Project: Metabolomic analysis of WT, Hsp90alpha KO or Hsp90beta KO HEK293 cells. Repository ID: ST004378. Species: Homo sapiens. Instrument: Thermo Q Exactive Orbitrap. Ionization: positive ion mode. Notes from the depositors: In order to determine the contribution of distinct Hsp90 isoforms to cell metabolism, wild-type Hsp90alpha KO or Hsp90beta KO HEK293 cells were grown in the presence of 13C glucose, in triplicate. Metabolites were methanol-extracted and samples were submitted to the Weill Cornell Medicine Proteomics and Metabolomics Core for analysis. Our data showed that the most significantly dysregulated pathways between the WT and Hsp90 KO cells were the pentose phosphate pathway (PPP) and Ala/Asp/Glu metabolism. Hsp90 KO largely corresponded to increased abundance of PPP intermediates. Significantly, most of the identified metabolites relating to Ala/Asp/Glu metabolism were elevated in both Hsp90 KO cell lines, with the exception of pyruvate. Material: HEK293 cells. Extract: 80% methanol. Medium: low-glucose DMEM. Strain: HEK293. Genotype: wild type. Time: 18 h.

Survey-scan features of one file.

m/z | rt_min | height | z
96.044 | 20.08 | 6.8e4 | -
128.034 | 20.08 | 6.8e4 | -
162.076 | 20.08 | 6.6e4 | -
262.129 | 20.08 | 6.4e4 | -
154.050 | 20.08 | 6.3e4 | -
93.045 | 20.08 | 6.2e4 | -
141.055 | 20.08 | 6.2e4 | -
172.097 | 20.08 | 6.1e4 | -
180.090 | 20.08 | 6.0e4 | -
154.061 | 20.08 | 6.0e4 | -
199.071 | 20.08 | 5.9e4 | -
172.060 | 20.08 | 5.8e4 | -
159.065 | 20.08 | 5.8e4 | -
248.651 | 20.08 | 5.8e4 | -
169.061 | 20.08 | 5.8e4 | -
171.138 | 20.08 | 5.7e4 | -
216.196 | 20.08 | 5.7e4 | -
136.021 | 20.08 | 5.6e4 | -
147.079 | 20.08 | 5.6e4 | -
187.107 | 20.08 | 5.5e4 | -
182.092 | 20.08 | 5.5e4 | -
121.063 | 20.08 | 5.5e4 | -
116.058 | 20.08 | 5.3e4 | -
131.070 | 20.08 | 5.3e4 | -
154.086 | 20.08 | 5.2e4 | -
144.138 | 20.08 | 5.0e4 | -
86.024 | 20.08 | 5.0e4 | -
248.645 | 20.08 | 4.9e4 | -
173.128 | 20.08 | 4.8e4 | -
159.101 | 20.08 | 4.7e4 | -
154.159 | 20.08 | 4.7e4 | -
235.169 | 20.08 | 4.6e4 | -
236.113 | 20.08 | 4.6e4 | -
108.044 | 20.08 | 4.6e4 | -
188.092 | 20.08 | 4.5e4 | -
155.045 | 20.08 | 4.4e4 | -
187.071 | 20.08 | 4.4e4 | -
181.158 | 20.08 | 4.3e4 | -
183.174 | 20.08 | 4.3e4 | -
186.076 | 20.08 | 4.2e4 | -
188.128 | 20.08 | 4.2e4 | -
331.002 | 20.08 | 4.1e4 | -
122.096 | 20.08 | 4.1e4 | -
170.129 | 20.08 | 4.0e4 | -
194.116 | 20.08 | 3.9e4 | -
180.100 | 20.08 | 3.9e4 | -
215.995 | 20.08 | 3.8e4 | -
186.185 | 20.08 | 3.8e4 | -
141.127 | 20.08 | 3.7e4 | -
177.113 | 20.08 | 3.3e4 | -
193.108 | 20.08 | 2.7e4 | -
195.087 | 20.10 | 3.5e5 | -
391.284 | 20.10 | 3.0e5 | 1
403.232 | 20.10 | 2.4e5 | 1
327.008 | 20.10 | 1.1e5 | -
329.005 | 20.10 | 9.3e4 | -
259.190 | 20.10 | 8.1e4 | -
201.066 | 20.10 | 6.4e4 | -
74.157 | 20.10 | 5.0e4 | -
108.055 | 20.12 | 1.6e5 | -
120.066 | 20.12 | 1.1e5 | -
90.091 | 20.12 | 9.2e4 | -
174.112 | 20.12 | 5.2e4 | -
133.097 | 20.12 | 3.5e4 | -
228.232 | 20.12 | 3.0e4 | -
143.118 | 20.12 | 2.7e4 | -
196.004 | 20.14 | 5.9e4 | -
173.985 | 20.14 | 5.8e4 | -
